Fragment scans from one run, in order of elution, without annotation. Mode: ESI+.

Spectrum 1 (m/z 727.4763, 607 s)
S [over 30%]	184.0742 727.4722
M [5 to 30%]	339.2915 704.4703
W [up to 5%]	87.0448

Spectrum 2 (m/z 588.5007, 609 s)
S [over 30%]	191.1430
M [5 to 30%]	121.0668 192.1485 278.2462 290.2438
W [up to 5%]	308.2626 556.5057

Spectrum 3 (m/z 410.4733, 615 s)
S [over 30%]	410.4731
M [5 to 30%]	174.9902 184.0732
W [up to 5%]	86.0976 125.0005 163.0165 181.0280 185.0156 189.0062 191.0016

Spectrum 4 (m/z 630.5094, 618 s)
S [over 30%]	630.5099
M [5 to 30%]	264.2711
W [up to 5%]	197.0448 265.2752 274.0910 282.2805 349.2951

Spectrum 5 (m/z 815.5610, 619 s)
S [over 30%]	184.0738 815.5623
M [5 to 30%]	185.0782
W [up to 5%]	186.0780 505.3406

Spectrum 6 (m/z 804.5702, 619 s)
S [over 30%]	184.0740
M [5 to 30%]	146.9819 175.1339 447.2970 504.3403 505.3396 563.3794 621.4141 737.4977 749.5133

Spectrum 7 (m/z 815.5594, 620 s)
S [over 30%]	184.0734 815.5638
M [5 to 30%]	185.0758
W [up to 5%]	124.9997 157.1041 186.1263 195.0006 505.3336

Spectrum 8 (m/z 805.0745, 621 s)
S [over 30%]	184.0735
M [5 to 30%]	117.0903 146.9823 389.2471 447.2932 504.3474 505.3395 563.3776 621.4242 749.5065

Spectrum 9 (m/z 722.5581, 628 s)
S [over 30%]	722.5562
M [5 to 30%]	184.0737 311.2364 313.2750 623.5078
W [up to 5%]	239.2372 293.2278 624.5146 625.5076 719.9937

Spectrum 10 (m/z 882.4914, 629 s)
S [over 30%]	305.9803 882.4949
M [5 to 30%]	184.0735 303.9873 306.9833 307.9763 577.5164
W [up to 5%]	104.1081 185.0770 760.5836

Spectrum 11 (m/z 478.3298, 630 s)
S [over 30%]	264.2675 419.2581 478.3295

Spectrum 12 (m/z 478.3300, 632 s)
S [over 30%]	71.0735 226.2178 282.2827 475.3297 478.3331

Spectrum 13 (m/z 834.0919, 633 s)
S [over 30%]	184.0736
M [5 to 30%]	117.0926 389.2497 447.2951 504.3465 505.3387 577.5287 578.5239 621.4122 737.5016

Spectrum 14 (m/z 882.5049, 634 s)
S [over 30%]	305.9813
M [5 to 30%]	184.0745 303.9854 306.9844 307.9803 880.4947
W [up to 5%]	104.1069 577.5150 578.5243 695.5054

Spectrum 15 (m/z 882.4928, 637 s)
S [over 30%]	305.9812 882.4932
M [5 to 30%]	184.0742 303.9848 306.9827 307.9814
W [up to 5%]	246.9110 577.5242 578.5228 880.5134

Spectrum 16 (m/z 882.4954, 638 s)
S [over 30%]	305.9814 882.4949
M [5 to 30%]	184.0762 303.9880 306.9825 307.9831
W [up to 5%]	104.1065 185.0761 578.5179 880.4977

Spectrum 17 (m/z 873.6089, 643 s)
S [over 30%]	873.6031
M [5 to 30%]	184.0735 760.5832
W [up to 5%]	175.1334 284.0068 478.3309 577.5217 621.4089 679.4630 761.5886

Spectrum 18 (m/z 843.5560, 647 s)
S [over 30%]	843.5566
M [5 to 30%]	782.5643 783.5807
W [up to 5%]	146.9812 157.1238 184.0747 417.2501 475.2887 707.4573 723.4928

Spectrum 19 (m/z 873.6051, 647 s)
S [over 30%]	873.6039
M [5 to 30%]	184.0733
W [up to 5%]	283.9990 447.2913 505.3314 563.3810 621.4327 679.4666 760.5894 761.5943

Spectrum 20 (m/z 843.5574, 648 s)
S [over 30%]	843.5546
M [5 to 30%]	184.0733 782.5726 783.5724
W [up to 5%]	146.9786 417.2420 533.3314 577.5138 649.4113 723.5016

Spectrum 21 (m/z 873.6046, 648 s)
S [over 30%]	873.6057
M [5 to 30%]	184.0740 760.5829
W [up to 5%]	117.0940 284.0004 563.3768 621.4213 761.5793 795.5401 843.5422

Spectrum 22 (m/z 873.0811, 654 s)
S [over 30%]	873.0797
M [5 to 30%]	184.0753 649.4147
W [up to 5%]	533.3341 591.3681 760.5904 765.4907 823.5461 870.1110 870.5923

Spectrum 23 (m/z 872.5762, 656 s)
S [over 30%]	872.5781
M [5 to 30%]	184.0744
W [up to 5%]	417.2511 475.2920 533.3320 591.3728 707.4520 760.5931 849.5739 870.0997

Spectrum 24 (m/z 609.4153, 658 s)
S [over 30%]	609.4117
W [up to 5%]	505.3474 606.4230

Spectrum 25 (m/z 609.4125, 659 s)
S [over 30%]	609.4138
W [up to 5%]	325.3115 389.2523 563.3766

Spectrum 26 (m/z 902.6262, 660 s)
S [over 30%]	902.6230
W [up to 5%]	184.0733 186.1224 233.1761 447.2975 505.3320 563.3836 621.4185 679.4679 737.5010

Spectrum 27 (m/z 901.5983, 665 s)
S [over 30%]	901.5980
M [5 to 30%]	649.4165
W [up to 5%]	87.0456 417.2463 591.3724 707.4491 765.5005 823.5433 899.1255 899.6276

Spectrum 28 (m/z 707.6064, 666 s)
S [over 30%]	707.6064
M [5 to 30%]	184.0749 705.4645 705.5906 705.8052

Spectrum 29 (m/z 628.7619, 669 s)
S [over 30%]	628.7592
W [up to 5%]	585.5322 621.4164

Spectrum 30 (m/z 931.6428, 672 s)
S [over 30%]	184.0725 931.6467
M [5 to 30%]	760.5897 761.5839 782.5519
W [up to 5%]	305.9787 389.2529 505.3373 599.5128 737.4962

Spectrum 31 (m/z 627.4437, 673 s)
S [over 30%]	624.0321 624.3858
M [5 to 30%]	389.2567 409.2695 447.2927 505.3384 554.3761 621.4238 625.0413 625.2968

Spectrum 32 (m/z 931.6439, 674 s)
S [over 30%]	184.0739 931.6415
M [5 to 30%]	760.5840 761.5878 782.5711
W [up to 5%]	305.9789 533.3423 591.3651 621.4127 783.5723

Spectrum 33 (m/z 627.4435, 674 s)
S [over 30%]	380.2425 624.0372 624.3848
M [5 to 30%]	389.2517 409.7804 438.2886 563.3829 625.3173 625.3953

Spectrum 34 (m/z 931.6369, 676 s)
S [over 30%]	931.6313
M [5 to 30%]	184.0737 782.5664
W [up to 5%]	475.2821 591.3724 707.4506 760.5808 881.5841 928.6475 929.6570

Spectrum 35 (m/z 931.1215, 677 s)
S [over 30%]	931.1204
M [5 to 30%]	184.0746 760.5921
W [up to 5%]	475.2868 649.4208 761.6050 765.4933 782.5640 783.5713 928.6393

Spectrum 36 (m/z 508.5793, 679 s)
S [over 30%]	508.5835
M [5 to 30%]	492.5502

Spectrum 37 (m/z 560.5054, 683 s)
S [over 30%]	560.5027
M [5 to 30%]	559.5162
W [up to 5%]	559.3727 559.4285

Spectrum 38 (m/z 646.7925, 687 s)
S [over 30%]	264.2682 409.2677 438.2949 447.2896 467.3098
M [5 to 30%]	389.2499 417.2552 423.7660 467.8131 632.0848

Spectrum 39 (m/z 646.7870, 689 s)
S [over 30%]	264.2699 389.2508 505.3441 632.4144 632.7516
M [5 to 30%]	175.1331 467.3120 632.0867

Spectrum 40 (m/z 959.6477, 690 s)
S [over 30%]	959.6412
W [up to 5%]	157.1201 200.1206 417.2504 475.2933 533.3268 649.4176 765.4974 823.5304 957.6682

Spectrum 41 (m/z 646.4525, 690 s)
S [over 30%]	87.0465 264.2672 282.2782 438.2933 467.3067 563.3749 621.4240 632.0906 632.4299 632.7512

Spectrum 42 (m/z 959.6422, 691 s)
S [over 30%]	959.6404
W [up to 5%]	157.1232 475.2924 707.4489 765.5072 782.5792 823.5289 936.6445 957.1703 957.6612

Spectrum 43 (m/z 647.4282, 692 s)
S [over 30%]	647.4249
M [5 to 30%]	87.0474 264.2666 282.2781 409.2649 632.0848 632.4327

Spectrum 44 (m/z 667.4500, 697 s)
S [over 30%]	666.7729 667.1063 667.4511 667.7887

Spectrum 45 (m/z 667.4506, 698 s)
S [over 30%]	667.4503
M [5 to 30%]	651.7756
W [up to 5%]	311.2978 359.1995 423.2735 452.2938 510.3356 591.3615 651.4499 652.0946

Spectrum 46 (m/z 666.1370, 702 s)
S [over 30%]	417.2422 438.2998 447.2925 467.3094 475.2926 621.4062 649.4169 651.4318 651.7733 652.0910

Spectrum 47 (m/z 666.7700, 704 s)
S [over 30%]	666.7714
M [5 to 30%]	409.2683 438.2884 467.3103 563.3765 651.4397 651.7677
W [up to 5%]	351.2342 423.2625 447.2906

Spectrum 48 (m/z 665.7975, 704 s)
S [over 30%]	380.2494 389.2584 438.2825 447.2895 467.3012 496.8310 621.4196 651.4278 651.7677 663.4734

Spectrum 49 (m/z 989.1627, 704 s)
S [over 30%]	989.1647
M [5 to 30%]	765.4951 782.5679 783.5788 796.5680

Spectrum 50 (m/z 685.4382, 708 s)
S [over 30%]	685.4376

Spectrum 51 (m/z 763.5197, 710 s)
S [over 30%]	184.0737
M [5 to 30%]	101.0717 185.0778 760.5862
W [up to 5%]	124.9996 761.5886

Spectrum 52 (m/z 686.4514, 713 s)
S [over 30%]	686.4514
M [5 to 30%]	670.7867 671.1180
W [up to 5%]	423.7657 452.7882 475.2928 671.4454 683.4094 683.9610

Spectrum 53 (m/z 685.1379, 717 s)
S [over 30%]	380.2466 380.7479 394.2474 559.5242 591.3741 649.4070 670.7758 671.1302 671.4559 683.4139

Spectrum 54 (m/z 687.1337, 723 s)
S [over 30%]	687.1356
M [5 to 30%]	685.4384
W [up to 5%]	438.2889 438.7858 467.3080 467.8176 496.3403 525.3538 554.3755 563.3730

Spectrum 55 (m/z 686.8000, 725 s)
S [over 30%]	686.8010
W [up to 5%]	176.0650 409.2686 438.2833 496.8361 554.3761

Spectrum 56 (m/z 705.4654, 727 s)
S [over 30%]	705.4673
M [5 to 30%]	510.3316 686.7961 687.1515 690.4644
W [up to 5%]	394.2498 690.8120

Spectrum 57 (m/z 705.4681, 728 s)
S [over 30%]	705.4627
M [5 to 30%]	481.3193 510.3296 690.1381 690.8043
W [up to 5%]	690.4586

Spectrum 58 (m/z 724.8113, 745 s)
S [over 30%]	724.8124
M [5 to 30%]	423.2685 685.4438 706.1530 706.4762

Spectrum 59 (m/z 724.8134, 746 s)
S [over 30%]	724.8126
M [5 to 30%]	510.3173 685.4420 686.4444 706.1583 707.4521 709.4576

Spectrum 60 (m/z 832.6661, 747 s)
S [over 30%]	832.6652
W [up to 5%]	832.5432

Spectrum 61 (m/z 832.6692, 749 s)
S [over 30%]	832.6662
W [up to 5%]	832.5348

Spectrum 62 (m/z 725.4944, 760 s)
S [over 30%]	725.4938
M [5 to 30%]	685.4345 686.4518

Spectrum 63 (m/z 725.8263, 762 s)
S [over 30%]	725.8288
M [5 to 30%]	496.3312 685.4413
W [up to 5%]	409.2628 686.4421

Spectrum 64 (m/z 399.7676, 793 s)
S [over 30%]	331.2156 339.2202 357.2307
M [5 to 30%]	86.0983 125.0003 163.0139 313.2031 321.2095 332.2184 340.2233

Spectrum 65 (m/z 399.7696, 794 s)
S [over 30%]	331.2147 339.2203 357.2304
M [5 to 30%]	86.0972 125.0012 163.0155 184.0743 313.2031 321.2110 340.2206

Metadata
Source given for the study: food metagenome
Instrument: maXis
Method: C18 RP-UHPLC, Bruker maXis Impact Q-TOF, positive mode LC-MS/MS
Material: food and beverage
Extract: ethanol
Dataset: Global Foodomics dataset 3500
Accession: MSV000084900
